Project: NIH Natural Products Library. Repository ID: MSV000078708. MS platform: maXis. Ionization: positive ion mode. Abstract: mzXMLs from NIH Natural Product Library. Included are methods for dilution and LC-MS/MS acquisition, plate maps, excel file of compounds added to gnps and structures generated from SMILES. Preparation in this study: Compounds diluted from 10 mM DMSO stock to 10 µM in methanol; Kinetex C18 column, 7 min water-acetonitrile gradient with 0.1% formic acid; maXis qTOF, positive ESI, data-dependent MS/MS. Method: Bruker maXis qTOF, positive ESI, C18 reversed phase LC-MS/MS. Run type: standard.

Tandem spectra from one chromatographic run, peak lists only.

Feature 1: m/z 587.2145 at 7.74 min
{118.047, 636}
{136.112, 493}
{158.969, 843}
{174.169, 597}
{183.877, 558}
{243.936, 441}
{255.227, 454}
{309.318, 532}
{322.169, 532}
{358.758, 415}
{377.282, 675}
{477.569, 649}
{535.255, 545}
{541.393, 999}
{542.759, 441}
{545.112, 493}
{553.817, 493}
{554.408, 610}
{571.621, 545}
{584.369, 649}
{584.415, 818}
{585.296, 428}

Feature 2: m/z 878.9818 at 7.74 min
{116.054, 111}
{172.115, 398}
{173.117, 44}
{268.026, 52}
{286.034, 93}
{471.105, 999}
{472.107, 221}
{473.102, 485}
{474.102, 92}

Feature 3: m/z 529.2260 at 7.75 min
{133.037, 685}
{143.011, 881}
{148.035, 881}
{155.066, 705}
{168.144, 764}
{174.926, 862}
{226.947, 646}
{230.079, 999}
{235.133, 783}
{255.233, 607}
{283.250, 607}
{283.284, 862}
{303.098, 705}
{317.736, 940}
{346.803, 626}
{429.285, 626}
{443.424, 685}
{445.308, 862}
{483.200, 607}
{492.652, 881}
{497.333, 999}
{526.259, 744}

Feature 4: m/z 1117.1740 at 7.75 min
{116.052, 132}
{128.144, 102}
{172.116, 366}
{172.142, 52}
{173.116, 75}
{286.036, 94}
{288.029, 121}
{471.105, 999}
{472.105, 135}
{473.105, 500}
{474.103, 109}
{475.098, 87}
{537.381, 45}

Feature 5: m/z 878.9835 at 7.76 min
{116.053, 173}
{128.144, 49}
{172.116, 621}
{173.118, 59}
{268.023, 43}
{286.034, 65}
{471.105, 999}
{472.107, 219}
{473.101, 472}
{474.104, 95}
{475.101, 42}

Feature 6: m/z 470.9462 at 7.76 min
{95.855, 49}
{115.879, 42}
{116.054, 628}
{128.139, 96}
{172.082, 42}
{172.115, 999}
{173.120, 195}
{174.115, 69}
{189.016, 49}
{204.090, 97}
{268.026, 54}
{286.030, 84}
{317.197, 49}
{375.212, 42}
{439.126, 46}

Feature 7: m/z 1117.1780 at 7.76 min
{116.052, 134}
{128.140, 62}
{172.115, 460}
{173.120, 93}
{286.035, 76}
{288.035, 87}
{471.105, 999}
{472.105, 341}
{473.104, 599}
{474.102, 172}
{475.101, 127}
{475.143, 57}
{537.389, 48}

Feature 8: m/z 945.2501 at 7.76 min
{116.052, 52}
{129.994, 56}
{172.116, 105}
{172.144, 77}
{204.081, 53}
{207.100, 56}
{219.056, 54}
{226.952, 182}
{227.007, 56}
{227.076, 131}
{229.079, 54}
{243.939, 52}
{265.968, 120}
{276.084, 57}
{281.000, 56}
{431.162, 202}
{433.160, 66}
{473.103, 65}
{537.393, 999}
{538.399, 411}
{539.400, 83}
{575.294, 62}

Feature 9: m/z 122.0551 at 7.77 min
{106.064, 999}
{107.061, 285}
{107.076, 581}

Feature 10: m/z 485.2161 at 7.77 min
{149.095, 821}
{172.121, 999}
{176.057, 843}
{182.055, 933}
{185.088, 843}
{185.888, 621}
{218.921, 533}
{231.019, 888}
{262.869, 999}
{270.118, 599}
{297.163, 644}
{308.383, 732}
{315.183, 799}
{316.800, 644}
{324.186, 599}
{385.220, 933}
{413.312, 710}
{446.265, 755}
{479.998, 710}
{483.213, 666}
{483.270, 955}
{483.329, 755}

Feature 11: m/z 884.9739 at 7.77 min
{116.053, 182}
{117.055, 41}
{118.051, 54}
{172.115, 589}
{173.120, 81}
{174.112, 60}
{268.031, 43}
{286.032, 66}
{288.034, 84}
{289.039, 40}
{290.035, 62}
{471.103, 367}
{472.107, 224}
{473.103, 999}
{474.104, 333}
{475.100, 370}
{476.102, 100}

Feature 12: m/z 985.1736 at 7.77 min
{116.051, 150}
{135.004, 95}
{158.968, 105}
{167.075, 102}
{172.115, 401}
{172.955, 92}
{173.118, 233}
{174.112, 82}
{210.060, 105}
{268.023, 112}
{286.042, 158}
{288.040, 235}
{434.177, 99}
{470.328, 93}
{471.105, 999}
{472.101, 258}
{473.100, 623}
{473.159, 78}
{474.114, 122}
{477.111, 90}
{917.617, 102}
{931.574, 82}

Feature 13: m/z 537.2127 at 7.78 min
{129.994, 267}
{136.068, 278}
{145.967, 244}
{162.121, 250}
{184.888, 311}
{192.861, 261}
{227.034, 217}
{230.907, 261}
{282.299, 311}
{325.718, 255}
{350.873, 205}
{352.841, 205}
{359.202, 267}
{369.206, 999}
{370.205, 228}
{393.144, 228}
{430.143, 228}
{499.847, 222}
{531.054, 222}
{533.543, 289}
{534.426, 289}
{535.286, 333}

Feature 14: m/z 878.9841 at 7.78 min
{116.054, 124}
{128.143, 57}
{172.115, 380}
{173.117, 80}
{268.025, 44}
{286.036, 83}
{288.033, 43}
{471.105, 999}
{472.109, 204}
{473.102, 532}
{474.102, 125}
{475.099, 76}

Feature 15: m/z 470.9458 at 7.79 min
{104.042, 64}
{109.931, 73}
{116.053, 393}
{117.056, 66}
{117.078, 57}
{118.047, 60}
{128.140, 60}
{128.952, 57}
{139.138, 81}
{172.116, 999}
{173.117, 56}
{175.158, 57}
{204.118, 57}
{205.083, 54}
{208.068, 64}
{235.048, 61}
{243.964, 63}
{259.777, 57}
{268.021, 67}
{270.022, 54}
{288.013, 67}
{288.036, 66}

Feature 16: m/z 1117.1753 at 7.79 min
{116.055, 134}
{128.142, 68}
{172.115, 474}
{173.122, 99}
{174.110, 101}
{223.173, 45}
{268.027, 40}
{286.035, 77}
{411.906, 53}
{470.224, 41}
{471.104, 999}
{472.104, 243}
{473.103, 631}
{474.109, 125}
{475.102, 43}
{477.681, 40}
{569.374, 53}

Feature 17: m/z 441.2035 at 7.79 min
{162.091, 755}
{184.893, 977}
{185.888, 666}
{197.971, 755}
{278.972, 666}
{311.302, 932}
{332.187, 666}
{368.840, 711}
{371.186, 999}
{373.133, 644}
{439.314, 244}

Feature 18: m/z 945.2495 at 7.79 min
{172.118, 134}
{185.880, 108}
{202.914, 137}
{216.917, 117}
{226.949, 183}
{226.989, 108}
{227.075, 405}
{233.068, 134}
{323.044, 134}
{339.049, 120}
{351.101, 114}
{414.775, 134}
{431.162, 257}
{442.318, 126}
{454.905, 174}
{507.131, 117}
{537.395, 999}
{538.401, 617}
{538.445, 151}
{571.368, 111}
{649.503, 117}
{943.720, 143}

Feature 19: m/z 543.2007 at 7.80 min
{107.964, 622}
{120.984, 697}
{128.946, 622}
{131.161, 999}
{133.140, 754}
{134.997, 735}
{140.142, 961}
{164.083, 735}
{184.883, 660}
{241.031, 867}
{270.992, 830}
{363.280, 811}
{371.163, 773}
{377.254, 830}
{388.140, 716}
{483.681, 641}
{496.356, 697}
{497.376, 773}
{510.350, 830}
{523.267, 754}
{540.859, 773}
{541.419, 641}

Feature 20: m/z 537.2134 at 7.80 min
{133.064, 564}
{153.911, 999}
{159.117, 677}
{202.894, 515}
{230.892, 548}
{233.269, 467}
{252.025, 515}
{264.932, 854}
{284.286, 564}
{363.789, 451}
{365.960, 515}
{369.222, 515}
{370.229, 725}
{371.171, 838}
{371.198, 484}
{381.787, 515}
{409.087, 596}
{417.837, 661}
{427.213, 629}
{503.829, 902}
{532.890, 467}
{534.352, 515}

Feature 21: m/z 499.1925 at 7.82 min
{147.114, 795}
{159.057, 795}
{159.967, 693}
{184.889, 754}
{185.880, 836}
{197.068, 815}
{226.951, 591}
{251.814, 510}
{253.227, 510}
{269.157, 856}
{360.373, 652}
{375.829, 489}
{406.178, 652}
{429.306, 510}
{431.804, 917}
{437.210, 999}
{457.303, 652}
{486.842, 489}
{487.431, 938}
{495.404, 489}
{497.333, 713}
{497.381, 652}

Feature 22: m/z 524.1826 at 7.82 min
{133.083, 465}
{183.098, 712}
{189.071, 520}
{199.084, 493}
{216.841, 533}
{243.946, 493}
{252.873, 424}
{269.866, 657}
{270.281, 862}
{281.868, 493}
{283.264, 670}
{297.174, 520}
{299.329, 547}
{303.146, 438}
{371.158, 424}
{417.267, 533}
{429.446, 575}
{457.247, 602}
{457.324, 493}
{463.268, 452}
{473.311, 465}
{522.594, 999}

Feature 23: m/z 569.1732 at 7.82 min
{135.099, 558}
{139.923, 455}
{145.040, 691}
{151.969, 617}
{170.116, 646}
{172.118, 676}
{183.095, 764}
{213.167, 720}
{243.045, 646}
{281.134, 426}
{310.295, 529}
{313.881, 735}
{352.434, 514}
{421.224, 470}
{431.254, 588}
{443.873, 441}
{470.285, 558}
{481.294, 529}
{483.279, 514}
{522.621, 940}
{565.830, 573}
{567.372, 999}

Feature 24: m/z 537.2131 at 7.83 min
{128.959, 943}
{156.072, 962}
{226.067, 629}
{227.130, 999}
{242.961, 758}
{250.086, 666}
{264.265, 869}
{268.854, 629}
{276.068, 703}
{285.015, 832}
{298.335, 999}
{308.321, 924}
{356.083, 814}
{363.079, 684}
{370.214, 869}
{408.797, 795}
{476.856, 777}
{513.295, 814}
{513.606, 795}
{525.186, 795}
{532.404, 684}
{534.341, 832}

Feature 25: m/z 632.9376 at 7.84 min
{99.121, 803}
{158.966, 999}
{164.926, 882}
{177.049, 901}
{225.051, 940}
{227.163, 764}
{267.117, 940}
{279.152, 822}
{325.826, 901}
{327.128, 529}
{329.115, 783}
{342.098, 921}
{354.335, 862}
{359.063, 666}
{362.920, 822}
{363.854, 822}
{366.920, 705}
{376.293, 607}
{492.268, 705}
{565.149, 568}
{595.704, 803}
{631.019, 764}

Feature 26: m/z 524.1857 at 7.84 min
{173.151, 839}
{175.949, 699}
{184.886, 999}
{192.996, 799}
{221.059, 719}
{252.876, 839}
{283.297, 919}
{317.208, 939}
{359.169, 739}
{371.172, 859}
{375.332, 919}
{378.241, 799}
{385.784, 839}
{488.324, 999}
{490.301, 819}
{491.460, 779}
{508.540, 899}
{521.453, 819}
{521.580, 799}
{521.812, 739}
{522.310, 899}
{522.592, 799}

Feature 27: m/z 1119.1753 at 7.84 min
{100.119, 68}
{116.053, 127}
{120.082, 59}
{129.992, 55}
{172.116, 318}
{173.118, 130}
{174.113, 53}
{201.185, 55}
{226.943, 58}
{268.026, 146}
{286.037, 146}
{440.667, 70}
{456.843, 55}
{468.242, 59}
{470.687, 54}
{471.107, 999}
{472.112, 208}
{472.117, 251}
{473.100, 688}
{474.107, 284}
{475.093, 124}
{476.115, 88}

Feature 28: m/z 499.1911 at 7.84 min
{128.964, 428}
{158.962, 693}
{162.104, 815}
{184.883, 917}
{185.885, 856}
{221.088, 835}
{226.953, 774}
{302.142, 917}
{307.102, 999}
{368.091, 408}
{401.272, 734}
{418.232, 693}
{434.318, 530}
{461.265, 244}
{469.306, 693}
{474.729, 346}
{487.141, 652}
{487.924, 652}
{495.117, 306}
{496.893, 428}
{497.315, 387}
{497.537, 673}

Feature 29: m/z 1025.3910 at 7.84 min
{106.951, 435}
{175.952, 352}
{176.039, 352}
{226.954, 999}
{243.933, 518}
{250.184, 342}
{302.204, 463}
{329.252, 370}
{336.164, 352}
{341.090, 435}
{347.653, 352}
{378.160, 379}
{448.898, 398}
{493.156, 407}
{538.386, 574}
{587.388, 361}
{647.457, 398}
{803.043, 352}
{856.468, 370}
{941.601, 379}
{970.790, 426}
{1017.373, 370}

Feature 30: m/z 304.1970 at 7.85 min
{105.073, 791}
{111.058, 770}
{212.235, 999}
{261.133, 791}
{289.122, 583}

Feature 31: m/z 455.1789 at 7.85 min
{139.011, 312}
{184.891, 916}
{185.893, 624}
{212.050, 104}
{272.228, 999}
{301.772, 250}
{301.830, 416}
{326.768, 937}
{335.219, 791}
{340.298, 104}
{361.170, 583}
{371.164, 500}
{441.239, 666}
{443.248, 957}
{453.226, 562}

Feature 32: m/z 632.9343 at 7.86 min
{108.034, 461}
{158.966, 999}
{184.884, 393}
{188.950, 333}
{225.062, 393}
{226.956, 401}
{227.946, 359}
{233.008, 325}
{303.146, 325}
{311.267, 307}
{346.796, 325}
{387.270, 410}
{440.207, 325}
{456.822, 427}
{492.321, 333}
{519.001, 307}
{548.859, 307}
{562.341, 350}
{577.172, 333}
{587.469, 316}
{614.089, 504}
{630.511, 333}

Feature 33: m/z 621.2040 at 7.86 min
{126.027, 835}
{130.155, 704}
{158.972, 819}
{170.930, 704}
{216.923, 851}
{228.184, 720}
{242.955, 819}
{282.025, 720}
{284.823, 720}
{306.168, 901}
{309.321, 737}
{330.235, 835}
{331.114, 655}
{359.142, 688}
{390.237, 688}
{433.953, 704}
{588.888, 966}
{617.453, 999}
{618.308, 672}
{618.459, 655}
{619.414, 835}
{619.450, 917}

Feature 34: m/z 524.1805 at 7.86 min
{147.089, 596}
{182.904, 999}
{184.890, 634}
{243.132, 634}
{252.859, 461}
{271.316, 634}
{287.996, 653}
{298.352, 845}
{311.920, 845}
{315.940, 634}
{320.862, 980}
{403.247, 922}
{456.269, 788}
{487.348, 384}
{491.380, 615}
{511.259, 500}
{521.334, 384}
{522.584, 749}
{522.620, 711}

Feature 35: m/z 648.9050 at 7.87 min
{129.992, 692}
{149.056, 646}
{153.006, 630}
{155.002, 876}
{158.964, 584}
{167.080, 999}
{242.940, 553}
{265.107, 599}
{277.047, 692}
{291.115, 830}
{294.938, 615}
{309.727, 676}
{348.187, 569}
{396.287, 676}
{425.758, 737}
{511.785, 599}
{516.958, 646}
{535.337, 676}
{603.418, 661}
{608.415, 569}
{645.545, 599}
{646.408, 753}

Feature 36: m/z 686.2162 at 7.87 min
{132.993, 999}
{133.979, 826}
{142.938, 788}
{171.096, 711}
{173.088, 961}
{184.885, 864}
{219.101, 730}
{226.953, 692}
{274.895, 864}
{302.211, 692}
{312.286, 904}
{345.899, 711}
{359.169, 711}
{369.188, 884}
{379.120, 807}
{410.800, 923}
{416.211, 788}
{449.956, 904}
{471.309, 788}
{551.211, 692}
{631.342, 788}
{684.453, 884}

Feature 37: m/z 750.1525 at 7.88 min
{251.076, 50}
{317.055, 44}
{331.148, 42}
{333.067, 51}
{441.285, 47}
{471.153, 52}
{521.223, 42}
{631.416, 47}
{638.279, 42}
{653.310, 86}
{693.344, 184}
{694.348, 102}
{695.348, 156}
{696.352, 72}
{709.379, 999}
{710.383, 493}
{711.377, 470}
{712.377, 200}
{713.387, 67}

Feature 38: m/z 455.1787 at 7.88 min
{172.115, 931}
{184.891, 609}
{185.882, 694}
{210.098, 643}
{252.888, 660}
{282.265, 728}
{301.135, 626}
{331.208, 609}
{352.709, 542}
{353.098, 626}
{371.160, 999}
{425.421, 322}
{432.076, 169}
{449.188, 491}
{449.339, 423}
{450.534, 254}

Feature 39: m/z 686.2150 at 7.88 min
{129.987, 749}
{171.099, 833}
{172.110, 700}
{173.081, 616}
{245.131, 616}
{255.236, 799}
{298.286, 633}
{309.853, 883}
{310.192, 849}
{311.319, 999}
{313.147, 733}
{329.236, 749}
{407.189, 616}
{479.148, 716}
{513.352, 650}
{619.519, 650}
{620.411, 616}
{621.421, 650}
{642.395, 616}
{682.178, 633}
{684.386, 633}
{684.449, 766}

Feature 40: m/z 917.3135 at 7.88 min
{123.066, 544}
{135.002, 504}
{162.055, 445}
{205.088, 564}
{302.224, 544}
{305.109, 673}
{320.922, 504}
{332.179, 495}
{351.104, 475}
{433.973, 485}
{475.964, 445}
{478.168, 475}
{503.221, 504}
{527.221, 435}
{616.981, 554}
{678.964, 504}
{693.956, 544}
{694.438, 544}
{698.040, 435}
{745.474, 425}
{857.583, 999}
{906.420, 425}

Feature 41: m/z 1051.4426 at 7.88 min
{129.056, 98}
{158.962, 105}
{162.055, 128}
{174.931, 109}
{226.890, 158}
{257.929, 107}
{265.964, 140}
{339.851, 105}
{352.900, 123}
{361.741, 121}
{465.235, 109}
{526.654, 114}
{537.280, 107}
{537.312, 102}
{537.395, 999}
{538.396, 359}
{539.403, 280}
{576.072, 100}
{579.330, 109}
{611.166, 114}
{729.646, 107}
{809.030, 102}

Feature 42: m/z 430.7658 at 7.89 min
{143.913, 90}
{198.083, 206}
{226.943, 322}
{253.040, 174}
{283.176, 297}
{293.162, 251}
{311.289, 999}
{312.302, 226}
{356.138, 258}
{393.234, 103}
{411.291, 239}
{428.287, 174}
{428.410, 174}
{429.218, 155}

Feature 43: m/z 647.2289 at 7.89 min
{107.967, 375}
{158.959, 999}
{170.966, 312}
{172.117, 320}
{215.939, 320}
{226.947, 296}
{261.274, 312}
{277.289, 336}
{287.125, 312}
{291.114, 391}
{306.913, 367}
{345.810, 399}
{392.334, 320}
{394.312, 424}
{474.289, 352}
{482.941, 320}
{510.821, 375}
{546.896, 304}
{626.554, 328}
{643.430, 312}
{645.422, 416}
{645.547, 344}

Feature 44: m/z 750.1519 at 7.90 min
{216.916, 40}
{226.946, 48}
{336.072, 43}
{441.287, 45}
{487.174, 42}
{488.184, 48}
{521.209, 64}
{631.421, 67}
{637.284, 47}
{653.322, 66}
{655.311, 48}
{664.427, 43}
{664.931, 41}
{693.345, 309}
{694.352, 102}
{695.355, 134}
{696.326, 79}
{709.378, 999}
{710.382, 684}
{711.377, 644}
{712.379, 236}
{713.386, 78}

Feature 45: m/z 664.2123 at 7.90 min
{133.087, 466}
{137.012, 488}
{158.960, 477}
{175.129, 488}
{184.890, 955}
{211.094, 488}
{226.959, 466}
{239.089, 511}
{252.872, 544}
{283.243, 455}
{302.809, 455}
{310.319, 577}
{312.299, 544}
{327.079, 544}
{330.886, 500}
{351.220, 566}
{367.148, 466}
{377.231, 455}
{383.137, 455}
{578.372, 488}
{605.605, 511}
{661.477, 999}

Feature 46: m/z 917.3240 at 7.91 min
{158.966, 632}
{172.118, 733}
{175.952, 683}
{178.229, 607}
{214.981, 607}
{216.935, 721}
{231.091, 645}
{287.099, 607}
{305.103, 961}
{306.102, 657}
{323.116, 645}
{371.158, 936}
{407.179, 708}
{501.330, 645}
{531.668, 607}
{538.232, 733}
{641.201, 657}
{677.974, 834}
{776.630, 657}
{789.987, 708}
{857.632, 999}
{915.684, 746}

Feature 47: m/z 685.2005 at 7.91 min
{99.884, 505}
{158.963, 551}
{165.020, 597}
{178.160, 482}
{219.852, 586}
{226.953, 999}
{243.944, 459}
{256.299, 597}
{265.246, 471}
{293.125, 494}
{298.293, 494}
{311.284, 471}
{351.186, 471}
{357.149, 597}
{441.205, 597}
{475.504, 471}
{588.275, 505}
{589.932, 643}
{605.433, 482}
{613.713, 678}
{642.916, 574}
{683.426, 724}

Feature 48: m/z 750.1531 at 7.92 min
{331.143, 44}
{333.062, 59}
{387.209, 53}
{487.187, 57}
{521.225, 55}
{653.316, 80}
{655.318, 80}
{677.321, 42}
{693.351, 305}
{694.346, 131}
{695.350, 98}
{697.347, 45}
{709.380, 999}
{710.382, 536}
{711.377, 492}
{712.378, 124}
{713.375, 41}

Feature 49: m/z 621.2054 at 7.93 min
{107.963, 459}
{166.096, 652}
{180.953, 448}
{184.885, 775}
{215.782, 459}
{227.199, 489}
{240.958, 917}
{248.907, 428}
{268.968, 530}
{311.298, 428}
{385.197, 428}
{409.148, 469}
{467.028, 448}
{468.806, 540}
{537.254, 510}
{578.340, 469}
{591.262, 500}
{618.372, 591}
{618.426, 795}
{619.075, 408}
{619.320, 459}
{619.429, 999}

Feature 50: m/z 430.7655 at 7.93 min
{115.075, 375}
{158.965, 550}
{170.044, 341}
{182.891, 283}
{192.107, 125}
{216.007, 341}
{224.093, 83}
{291.050, 241}
{311.289, 999}
{312.297, 366}
{373.160, 241}
{413.228, 292}
{421.232, 300}
{428.432, 300}
{429.025, 108}

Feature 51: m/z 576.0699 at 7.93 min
{148.081, 188}
{156.091, 229}
{199.096, 225}
{261.133, 201}
{266.840, 221}
{305.222, 197}
{317.140, 184}
{347.831, 192}
{371.169, 184}
{377.053, 188}
{431.128, 201}
{441.261, 213}
{503.204, 184}
{519.214, 418}
{519.854, 217}
{521.218, 454}
{535.235, 999}
{536.245, 741}
{537.233, 385}
{538.241, 282}
{573.431, 344}
{574.382, 328}

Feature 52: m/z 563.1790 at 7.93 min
{115.073, 493}
{133.066, 553}
{135.078, 529}
{140.954, 493}
{158.962, 915}
{179.075, 613}
{184.883, 999}
{205.080, 541}
{237.142, 505}
{332.804, 505}
{343.132, 481}
{358.147, 626}
{391.208, 566}
{392.012, 481}
{400.040, 553}
{429.652, 469}
{448.282, 481}
{526.834, 541}
{532.357, 469}
{560.290, 613}
{560.384, 866}
{561.380, 999}

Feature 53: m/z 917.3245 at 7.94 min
{113.138, 431}
{148.949, 422}
{169.103, 467}
{226.953, 642}
{228.954, 431}
{265.973, 449}
{271.090, 486}
{305.086, 467}
{333.086, 623}
{351.086, 449}
{351.116, 431}
{352.110, 788}
{592.507, 522}
{633.365, 504}
{677.966, 577}
{678.022, 440}
{745.481, 477}
{789.992, 449}
{857.556, 559}
{857.602, 999}
{914.721, 458}
{915.648, 550}

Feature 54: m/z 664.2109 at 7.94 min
{107.961, 519}
{109.110, 519}
{153.008, 584}
{184.889, 999}
{192.129, 714}
{226.954, 882}
{264.272, 584}
{283.271, 480}
{286.037, 558}
{297.953, 532}
{309.279, 493}
{311.295, 675}
{312.295, 571}
{371.148, 519}
{387.231, 519}
{388.866, 532}
{394.202, 532}
{551.323, 480}
{620.938, 597}
{659.953, 467}
{661.494, 856}
{661.565, 506}

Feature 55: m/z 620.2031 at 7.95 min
{135.009, 490}
{144.080, 970}
{151.028, 442}
{184.890, 471}
{197.966, 394}
{207.094, 519}
{213.946, 432}
{240.962, 999}
{242.956, 768}
{256.098, 471}
{265.045, 384}
{283.172, 471}
{307.266, 384}
{311.315, 509}
{457.834, 624}
{539.410, 403}
{543.286, 566}
{584.876, 432}
{617.421, 643}
{618.351, 442}
{618.402, 432}
{618.500, 788}

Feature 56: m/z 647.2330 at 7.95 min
{118.991, 679}
{137.007, 577}
{139.011, 781}
{148.073, 781}
{171.021, 551}
{183.068, 781}
{195.070, 564}
{199.093, 743}
{205.085, 525}
{213.074, 679}
{215.071, 525}
{223.096, 794}
{234.956, 653}
{279.148, 615}
{289.108, 564}
{409.268, 730}
{441.284, 641}
{535.331, 794}
{587.449, 641}
{643.940, 999}
{644.382, 872}
{645.466, 833}

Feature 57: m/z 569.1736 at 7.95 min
{129.987, 816}
{140.147, 633}
{158.966, 703}
{199.090, 619}
{215.124, 844}
{298.351, 577}
{315.204, 549}
{337.204, 521}
{353.806, 619}
{369.205, 985}
{370.226, 999}
{373.156, 521}
{383.227, 521}
{396.057, 633}
{404.731, 521}
{467.294, 675}
{475.213, 605}
{536.829, 605}
{549.351, 633}
{554.383, 507}
{567.344, 563}
{567.377, 591}

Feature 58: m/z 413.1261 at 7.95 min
{107.961, 948}
{109.114, 85}
{116.050, 745}
{137.016, 677}
{150.134, 999}
{261.834, 728}
{277.030, 457}
{302.131, 626}
{302.744, 85}
{329.247, 779}
{343.136, 643}
{371.163, 372}
{372.157, 711}
{404.683, 372}
{406.892, 85}
{411.320, 474}

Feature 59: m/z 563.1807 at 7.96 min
{110.937, 290}
{179.033, 241}
{179.072, 362}
{189.991, 169}
{198.086, 261}
{212.134, 183}
{216.088, 232}
{217.119, 179}
{226.953, 198}
{303.014, 198}
{306.206, 212}
{307.311, 232}
{323.133, 232}
{329.237, 179}
{370.171, 183}
{392.224, 174}
{434.844, 198}
{463.490, 183}
{495.306, 198}
{503.352, 256}
{561.274, 174}
{561.393, 999}

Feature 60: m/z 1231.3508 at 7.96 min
{138.976, 237}
{171.120, 260}
{219.180, 231}
{308.131, 266}
{514.417, 271}
{702.006, 248}
{953.521, 237}
{1009.641, 254}
{1117.601, 318}
{1118.832, 231}
{1119.625, 416}
{1120.597, 266}
{1129.696, 329}
{1156.712, 410}
{1157.695, 757}
{1158.665, 999}
{1158.782, 318}
{1159.679, 549}
{1176.705, 404}
{1213.706, 375}
{1215.729, 248}
{1229.823, 329}
